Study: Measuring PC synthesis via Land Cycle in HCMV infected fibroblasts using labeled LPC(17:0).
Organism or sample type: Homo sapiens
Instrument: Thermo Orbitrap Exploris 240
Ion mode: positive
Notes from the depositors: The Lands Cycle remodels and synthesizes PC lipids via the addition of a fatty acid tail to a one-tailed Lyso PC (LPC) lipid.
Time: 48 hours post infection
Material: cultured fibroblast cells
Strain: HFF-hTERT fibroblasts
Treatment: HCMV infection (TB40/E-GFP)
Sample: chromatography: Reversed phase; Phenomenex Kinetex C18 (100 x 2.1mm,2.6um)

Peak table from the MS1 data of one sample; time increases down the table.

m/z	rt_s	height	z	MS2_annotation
619.5266	538	1.9e5	1
698.6660	538	1.4e5	1
670.5981	544	3.5e6	1	C40H80NO6+
754.6921	544	2.4e6	1
675.5535	544	7.1e5	1
740.6764	544	5.1e5	1
752.6763	544	9.5e4	1
792.6716	544	8.4e4	1
697.6094	544	8.2e4	-
509.4564	546	1.8e5	1	C32H61O4+
668.5828	546	6.8e4	-
647.5580	548	7.1e4	1
607.5661	549	7.2e4	1
631.6136	553	1.4e5	1
906.2594	555	1.6e5	1
679.4308	562	1.4e5	1	C39H54F3N6O+
780.5514	562	1.1e5	1
670.5980	564	6.1e6	1	C40H80NO6+
754.6920	564	4.5e6	1
675.5534	564	1.5e6	1
740.6764	564	9.0e5	1
712.6452	564	5.5e5	1
481.4251	564	4.2e5	1	C30H57O4+
697.6086	564	1.6e5	-
691.5269	564	1.2e5	1
653.5710	564	7.7e4	-
509.4563	564	3.0e5	1
743.5409	564	7.6e4	1
647.5579	566	1.4e5	1
726.6967	566	1.4e5	1
642.6012	566	1.0e5	1
607.5661	566	1.4e5	1
980.2779	573	1.5e5	1
696.6141	573	7.9e4	-
782.7234	578	1.1e6	1
768.7079	578	2.1e5	1
509.4564	578	9.7e4	-
698.6295	578	1.9e6	1
703.5848	578	4.5e5	1
647.4588	581	1.7e6	1
660.6142	590	9.8e4	-
625.2368	591	1.2e5	-
698.6294	592	3.1e6	1
703.5848	592	8.4e5	1
782.7234	593	1.9e6	1
740.6765	593	2.7e5	1
1054.2966	593	1.8e5	1
509.4564	593	1.6e5	1
537.4876	593	9.9e4	1
719.5591	593	7.4e4	1
768.7078	593	4.0e5	1
725.6409	593	7.2e4	-
647.4587	597	3.2e6	1
687.6761	607	7.1e4	1
731.6162	610	2.1e5	1
810.7547	610	5.3e5	1
796.7391	610	9.8e4	-
1128.3157	611	1.9e5	1
726.6608	620	1.4e6	1	C44H88NO6+
810.7547	620	9.5e5	1
796.7391	620	2.1e5	1
768.7078	620	1.2e5	1
731.6161	621	3.6e5	1
1202.3340	629	1.7e5	1
1277.3532	647	1.8e5	1
1276.3536	647	1.3e5	-
754.6922	648	7.3e5	1	C46H92NO6+
759.6475	648	1.8e5	1
796.7389	648	7.0e4	1
838.7859	649	4.7e5	1
824.7702	649	1.1e5	1
976.8323	650	6.4e4	-
892.7389	658	1.6e5	1	TG 54:8, C57H94O6 [M+NH4]+
976.8317	658	1.3e5	1
1352.3720	663	1.9e5	1
1350.3722	663	1.2e5	1
894.7545	674	1.2e6	1
978.8482	674	7.9e5	1
899.7097	674	3.4e5	1
964.8327	674	1.5e5	1
936.8017	674	8.5e4	1
915.6837	674	6.4e4	1
782.7235	676	3.2e5	1	C48H96NO6+
866.8170	676	1.8e5	1
787.6791	676	8.5e4	1
1424.3922	680	8.8e4	1
875.7099	687	2.2e5	1
870.7546	688	7.5e5	1
954.8480	688	6.8e5	1
940.8307	688	1.7e5	1
912.8008	688	6.7e4	1
904.8326	690	1.8e5	1
820.7390	690	1.6e5	1	TG 48:2, C51H94O6 [M+NH4]+
896.7701	692	4.7e6	1	TG 54:6, C57H98O6 [M+NH4]+
980.8638	692	3.9e6	1
901.7255	692	1.3e6	1
966.8482	692	7.6e5	1
938.8170	692	4.2e5	1
923.7811	692	2.9e5	1
917.6990	692	2.2e5	1
952.8321	692	2.0e5	1
924.8379	695	6.8e4	1
930.8482	696	1.6e5	1
1498.4089	696	7.4e4	1
846.7547	697	2.4e5	1	TG 50:3, C53H96O6 [M+NH4]+
851.7100	698	7.6e4	1
894.8482	701	9.3e4	1
810.7547	702	1.6e5	1	C50H100NO6+
872.7702	704	3.2e6	1
956.8638	704	2.4e6	1
877.7255	704	9.7e5	1
914.8169	704	2.6e5	1
893.6991	704	1.4e5	1
796.7391	704	1.1e5	1
942.8476	705	3.8e5	1
928.8325	705	1.1e5	1
880.8325	705	9.5e4	1
964.7388	708	7.8e4	-
968.8637	709	6.9e5	1
898.7857	710	5.2e6	1	TG 54:5, C57H100O6 [M+NH4]+
982.8794	710	3.5e6	1
903.7410	710	1.5e6	1	C57H100O6 [M+Na]+
822.7545	710	4.1e5	1	TG 48:1, C51H96O6 [M+NH4]+
919.7149	710	2.1e5	1
954.8481	710	2.0e5	1
827.7099	710	1.1e5	1
940.8326	711	3.7e5	1
906.8481	711	3.3e5	1
925.7966	711	1.9e5	1
1573.4292	711	1.0e5	1
1027.9737	711	8.0e4	1
1572.4292	711	6.4e4	-
926.8537	712	1.5e5	1
904.8315	714	6.3e4	-
698.2551	716	2.0e5	-
848.7703	717	1.3e6	1	TG 50:2, C53H98O6 [M+NH4]+
932.8639	717	1.1e6	1
853.7257	717	4.3e5	1
918.8480	717	2.7e5	1
890.8166	717	1.5e5	1
886.7854	717	6.4e4	-
920.8614	720	9.6e4	-
930.8483	722	1.8e5	1
836.7701	722	7.7e4	1
874.7858	723	3.5e6	1
958.8794	723	3.2e6	1
879.7411	723	1.0e6	1
944.8636	723	6.9e5	1
916.8326	723	3.6e5	1
895.7155	723	1.7e5	-
896.7186	724	8.8e4	-
970.8794	728	6.1e5	1
900.8013	728	4.4e6	1
984.8950	728	3.0e6	1
905.7566	728	1.4e6	1
942.8482	728	3.6e5	1
921.7305	728	1.7e5	1
927.8141	728	1.5e5	1
862.7858	728	1.4e5	-
863.7892	730	8.0e4	-
824.7702	731	4.1e5	1
908.8640	731	3.8e5	1
894.8478	731	1.0e5	1
829.7258	731	1.5e5	1
888.8014	734	1.1e5	1
1011.9140	735	7.1e4	-
926.8176	735	1.1e5	-
893.8357	735	9.4e4	-
920.8624	736	2.3e5	1
850.7859	736	1.4e6	1
934.8795	736	1.1e6	1
855.7412	736	4.2e5	1
871.7153	736	6.8e4	1
892.8324	737	1.4e5	-
960.8951	741	3.4e6	1
881.7567	741	1.2e6	1	C55H102O6 [M+Na]+
918.8482	741	3.8e5	1
897.7313	741	1.7e5	1
876.8015	742	4.1e6	1	TG 52:2, C55H102O6 [M+NH4]+
946.8794	742	6.9e5	1
922.8756	742	7.3e4	1
838.7858	743	8.4e4	1
949.7445	743	7.9e4	1
902.8170	747	4.9e6	1
907.7723	747	1.5e6	1
923.7465	747	1.9e5	1
986.9107	748	4.4e6	1
972.8951	748	9.5e5	1
944.8638	748	5.7e5	1
929.8312	748	2.5e5	1
869.7566	748	6.8e4	-
948.8950	749	2.6e5	1
864.8016	749	2.2e5	1	TG 51:1, C54H102O6 [M+NH4]+
928.8330	753	2.3e5	-	TG 56:4, C59H106O6 [M+NH4]+
975.9120	753	1.1e5	-
1795.4858	753	6.4e4	1
933.7888	754	6.4e4	-
890.8169	755	1.7e5	1	TG 53:2, C56H104O6 [M+NH4]+
1052.8641	755	8.4e4	1
1012.9261	755	1.5e5	1
